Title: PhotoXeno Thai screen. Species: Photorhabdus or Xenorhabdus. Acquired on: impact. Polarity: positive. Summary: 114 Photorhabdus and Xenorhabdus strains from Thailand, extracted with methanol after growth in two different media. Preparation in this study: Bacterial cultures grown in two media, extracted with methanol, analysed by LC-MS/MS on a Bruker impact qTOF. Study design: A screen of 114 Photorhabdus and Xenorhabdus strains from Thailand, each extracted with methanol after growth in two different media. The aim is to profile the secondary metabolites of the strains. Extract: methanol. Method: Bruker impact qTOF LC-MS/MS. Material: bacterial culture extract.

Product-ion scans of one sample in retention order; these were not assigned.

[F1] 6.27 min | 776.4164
{230.1135|13 / 244.1295|6 / 245.1135|100 / 246.1160|12 / 331.1614|9 / 583.3230|14 / 626.3498|5 / 707.4055|8 / 725.4169|24 / 726.4221|11}

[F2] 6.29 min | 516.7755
{110.0700|9 / 116.0697|100 / 117.0726|10 / 171.0766|18 / 171.1486|12 / 219.0802|31 / 229.1545|20 / 245.1129|38 / 247.0741|9 / 393.7477|15}

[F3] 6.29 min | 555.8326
{116.0691|100 / 200.1392|98 / 215.1389|19 / 228.1337|38 / 229.1542|87 / 326.2078|31 / 360.1918|18 / 442.2735|85 / 442.7759|30 / 443.2774|16}

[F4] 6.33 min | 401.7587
{110.0705|100 / 116.0691|85 / 120.0787|14 / 154.1607|16 / 197.1283|19 / 229.1547|31 / 245.0965|14 / 307.1270|29 / 334.1880|14 / 362.1822|54}

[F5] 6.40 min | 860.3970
{116.0693|14 / 215.1391|22 / 227.1029|18 / 229.1544|100 / 230.1139|19 / 244.1295|35 / 245.1162|14 / 360.1928|26 / 441.2961|31 / 483.2086|20}

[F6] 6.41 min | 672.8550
{116.0701|31 / 120.0796|41 / 155.0808|69 / 183.1490|94 / 211.1432|61 / 229.1548|69 / 230.1126|63 / 244.1289|32 / 245.1273|33 / 376.2243|100}

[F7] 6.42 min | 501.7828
{136.0750|27 / 185.1646|38 / 213.1597|45 / 229.1545|100 / 245.1281|18 / 286.1761|20 / 383.2288|59 / 384.2316|14 / 399.2016|18 / 501.7850|13}

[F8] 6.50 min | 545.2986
{116.0696|43 / 155.0815|23 / 173.1283|55 / 201.1231|70 / 229.1544|100 / 286.1764|23 / 300.1914|62 / 383.2285|85 / 384.2319|22 / 463.2546|17}

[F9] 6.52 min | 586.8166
{116.0696|90 / 166.0860|72 / 199.1433|46 / 215.1385|43 / 227.1024|52 / 229.1552|59 / 245.1131|100 / 303.0999|69 / 392.1806|80 / 583.3228|73}

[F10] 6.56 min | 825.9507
{227.1025|15 / 230.1139|15 / 331.1608|15 / 344.1811|100 / 345.1848|14 / 583.3242|17 / 626.3493|15 / 707.4052|16 / 725.4169|60 / 726.4188|25}

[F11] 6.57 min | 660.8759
{197.1280|10 / 199.1075|8 / 227.1026|27 / 229.1183|6 / 296.1970|18 / 344.1815|100 / 345.1841|16 / 395.2653|18 / 583.3228|10 / 660.8823|6}

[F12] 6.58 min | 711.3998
{199.1076|8 / 227.1029|22 / 230.1141|5 / 298.1767|6 / 344.1812|100 / 345.1839|15 / 397.2441|10 / 496.3126|23 / 497.3155|6 / 583.3233|12}

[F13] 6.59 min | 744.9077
{169.1339|22 / 229.1546|100 / 230.1580|12 / 338.1347|11 / 409.2065|16 / 437.2028|36 / 438.2045|13 / 550.2853|21 / 624.8759|16 / 744.9105|13}

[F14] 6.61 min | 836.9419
{215.1367|60 / 229.1542|88 / 230.1127|100 / 244.1290|59 / 245.1113|66 / 326.2086|73 / 331.1601|49 / 344.1792|81 / 724.4371|48 / 836.9472|47}

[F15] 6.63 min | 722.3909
{116.0693|45 / 229.1546|100 / 230.1146|39 / 244.1282|51 / 245.1118|34 / 298.1761|33 / 326.2084|42 / 344.1827|41 / 441.2950|73 / 722.3956|70}

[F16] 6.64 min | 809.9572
{200.1390|3 / 228.1352|3 / 229.1565|3 / 245.1137|4 / 263.1394|11 / 344.1828|2 / 360.1911|100 / 361.1955|22 / 459.2610|6 / 638.3494|3}

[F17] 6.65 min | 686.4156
{120.0802|13 / 230.1134|100 / 231.1159|10 / 233.1641|13 / 263.1389|13 / 360.1917|34 / 361.1938|10 / 388.2556|16 / 556.3444|10 / 686.4194|32}

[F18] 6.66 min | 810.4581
{126.0537|5 / 200.1385|8 / 229.1544|6 / 245.1134|6 / 263.1384|36 / 264.1408|5 / 308.1967|4 / 360.1915|100 / 361.1953|26 / 638.3512|4}

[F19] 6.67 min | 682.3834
{229.1551|12 / 230.1135|100 / 231.1161|11 / 263.1390|13 / 355.1856|9 / 360.1920|60 / 361.1938|17 / 388.2560|11 / 653.3583|13 / 682.3859|9}

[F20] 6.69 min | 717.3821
{169.1336|10 / 245.1130|100 / 246.1162|11 / 381.2115|13 / 409.2072|27 / 508.2762|28 / 509.2780|10 / 583.3229|30 / 584.3248|11 / 607.3436|22}

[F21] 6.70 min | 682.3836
{229.1543|19 / 230.1135|50 / 263.1384|16 / 326.2084|10 / 344.1819|8 / 360.1917|100 / 361.1951|24 / 453.2445|9 / 653.3631|22 / 654.3649|10}

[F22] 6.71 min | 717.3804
{169.1331|8 / 245.1132|100 / 246.1168|10 / 381.2129|10 / 409.2080|24 / 508.2766|33 / 509.2797|10 / 583.3218|26 / 584.3269|12 / 607.3440|23}

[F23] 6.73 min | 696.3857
{200.1391|27 / 228.1342|16 / 245.1130|100 / 246.1166|10 / 414.2185|8 / 455.2647|7 / 516.8083|7 / 583.3223|20 / 584.3251|7 / 630.3719|9}

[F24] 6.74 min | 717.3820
{200.1396|13 / 229.1555|8 / 245.1127|100 / 246.1167|14 / 381.2135|9 / 409.2079|18 / 508.2762|33 / 583.3234|25 / 584.3267|9 / 607.3429|17}

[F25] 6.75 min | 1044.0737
{245.1131|100 / 246.1161|11 / 342.1809|6 / 355.1616|6 / 373.1716|5 / 455.2645|7 / 583.3226|20 / 584.3254|6 / 827.4233|17 / 828.4277|8}

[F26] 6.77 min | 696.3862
{200.1393|26 / 228.1339|18 / 245.1132|100 / 246.1160|11 / 414.2187|9 / 580.8364|8 / 583.3226|21 / 630.3711|11 / 630.8720|8 / 696.3910|8}

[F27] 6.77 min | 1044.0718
{245.1130|100 / 246.1169|12 / 342.1809|3 / 373.1717|7 / 455.2647|4 / 583.3229|16 / 584.3266|5 / 827.4247|24 / 828.4269|12 / 1044.0765|3}

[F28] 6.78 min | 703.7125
{200.1389|100 / 228.1346|64 / 245.1136|90 / 425.2096|53 / 425.7119|26 / 628.0096|16 / 628.3383|18 / 628.6720|17 / 632.9991|34 / 633.3341|30}

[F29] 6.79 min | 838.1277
{245.1129|100 / 246.1161|11 / 453.2456|4 / 455.2647|4 / 583.3225|16 / 584.3263|6 / 653.3593|22 / 654.3635|6 / 827.4248|7 / 838.1320|6}

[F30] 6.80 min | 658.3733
{245.1133|100 / 246.1160|13 / 414.2187|13 / 523.8159|14 / 524.3187|9 / 573.3507|20 / 573.8524|12 / 583.3232|23 / 584.3296|7 / 658.3773|9}

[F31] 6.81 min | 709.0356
{155.1176|17 / 183.1481|18 / 200.1385|100 / 211.1428|18 / 228.1339|30 / 229.1569|16 / 245.1141|29 / 632.9987|36 / 633.3318|47 / 633.6680|21}

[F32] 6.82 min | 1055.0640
{200.1390|37 / 228.1328|22 / 245.1135|100 / 308.1967|15 / 583.3234|17 / 827.4247|14 / 941.0031|38 / 941.5050|37 / 942.0062|23 / 1055.0668|19}

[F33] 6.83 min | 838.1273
{245.1130|100 / 246.1162|12 / 453.2448|4 / 455.2640|4 / 583.3230|18 / 584.3251|6 / 653.3606|23 / 654.3637|7 / 827.4249|7 / 838.1316|11}

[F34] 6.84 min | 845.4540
{245.1132|100 / 246.1163|13 / 340.1606|4 / 453.2455|5 / 583.3262|5 / 622.3394|6 / 653.3608|17 / 783.7448|5 / 843.3949|14 / 845.4590|10}

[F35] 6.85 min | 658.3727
{245.1129|100 / 246.1161|13 / 342.1811|8 / 414.2180|9 / 523.8155|15 / 524.3182|9 / 573.3508|21 / 573.8494|12 / 583.3225|22 / 658.3760|8}

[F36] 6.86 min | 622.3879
{116.0692|14 / 120.0802|25 / 233.1638|29 / 245.1129|14 / 261.1612|11 / 275.1702|11 / 388.2544|23 / 492.3152|21 / 492.8158|15 / 622.3929|100}

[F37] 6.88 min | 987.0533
{101.0690|5 / 120.0801|5 / 245.1138|100 / 246.1160|12 / 342.1808|6 / 355.1603|6 / 455.2652|9 / 583.3229|18 / 584.3271|6 / 827.4266|10}

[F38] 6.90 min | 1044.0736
{245.1133|100 / 246.1165|12 / 342.1801|5 / 355.1576|3 / 373.1723|9 / 455.2675|4 / 583.3220|16 / 584.3274|6 / 827.4233|17 / 828.4240|14}

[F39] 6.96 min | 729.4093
{200.1393|44 / 227.1030|19 / 228.1341|34 / 344.1817|100 / 463.7541|21 / 580.8370|22 / 583.3229|33 / 630.3719|30 / 630.8731|20 / 729.4138|22}

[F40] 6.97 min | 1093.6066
{227.1027|10 / 344.1814|100 / 345.1843|15 / 472.2395|8 / 583.3232|13 / 584.3251|4 / 926.4891|27 / 927.4922|12 / 928.4943|4 / 1093.6105|4}

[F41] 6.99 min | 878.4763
{227.1023|17 / 245.1144|9 / 344.1816|100 / 345.1845|17 / 453.2467|12 / 653.3613|28 / 654.3634|12 / 671.8711|10 / 672.3749|11 / 878.4819|14}

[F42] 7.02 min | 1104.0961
{228.1340|34 / 245.1130|46 / 344.1821|100 / 345.1854|19 / 472.2388|17 / 583.3243|21 / 990.5413|35 / 991.0403|40 / 991.5422|37 / 1104.1031|44}

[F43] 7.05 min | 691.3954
{227.1025|29 / 344.1824|100 / 463.7534|51 / 464.2552|26 / 523.8162|51 / 524.3173|24 / 573.3499|69 / 573.8509|55 / 583.3234|44 / 691.4011|39}

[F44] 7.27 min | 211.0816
{98.0591|14 / 115.0532|29 / 140.0485|13 / 167.0608|26 / 168.0672|14 / 169.0759|100 / 170.0788|10 / 192.0692|10 / 193.0759|73 / 194.0789|11}

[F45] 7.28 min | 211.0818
{98.0583|12 / 115.0536|32 / 140.0487|25 / 166.0650|10 / 167.0598|28 / 168.0676|22 / 169.0756|100 / 170.0803|11 / 193.0758|77 / 194.0785|13}

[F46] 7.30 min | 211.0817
{98.0589|12 / 115.0530|29 / 140.0495|16 / 167.0601|27 / 168.0677|11 / 169.0760|100 / 170.0792|11 / 192.0679|9 / 193.0758|69 / 194.0790|10}

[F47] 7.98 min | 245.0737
{95.0844|42 / 98.0593|35 / 105.0681|22 / 120.0799|100 / 123.0058|26 / 132.9382|19 / 150.9497|21 / 153.8926|30 / 154.0740|29 / 203.0837|23}

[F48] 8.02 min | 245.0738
{98.0604|48 / 120.0799|100 / 123.9763|21 / 125.0701|19 / 128.0608|23 / 151.0046|18 / 153.0657|18 / 154.0727|61 / 163.9859|20 / 201.1405|27}

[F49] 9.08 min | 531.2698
{104.0667|3 / 111.0440|2 / 119.0845|100 / 120.0876|7 / 122.0809|3 / 133.0641|15 / 135.0798|5 / 235.1465|2 / 263.1283|12 / 437.1909|2}

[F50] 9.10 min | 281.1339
{191.0852|56 / 192.0932|95 / 193.0956|18 / 202.0775|22 / 203.0848|29 / 204.0925|16 / 205.1008|15 / 219.0807|12 / 220.0885|100 / 221.0927|15}

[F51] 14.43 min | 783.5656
{189.0148|1 / 301.1410|4 / 393.2971|100 / 394.3008|23 / 395.3031|3 / 413.2658|55 / 414.2693|14 / 415.2724|2}
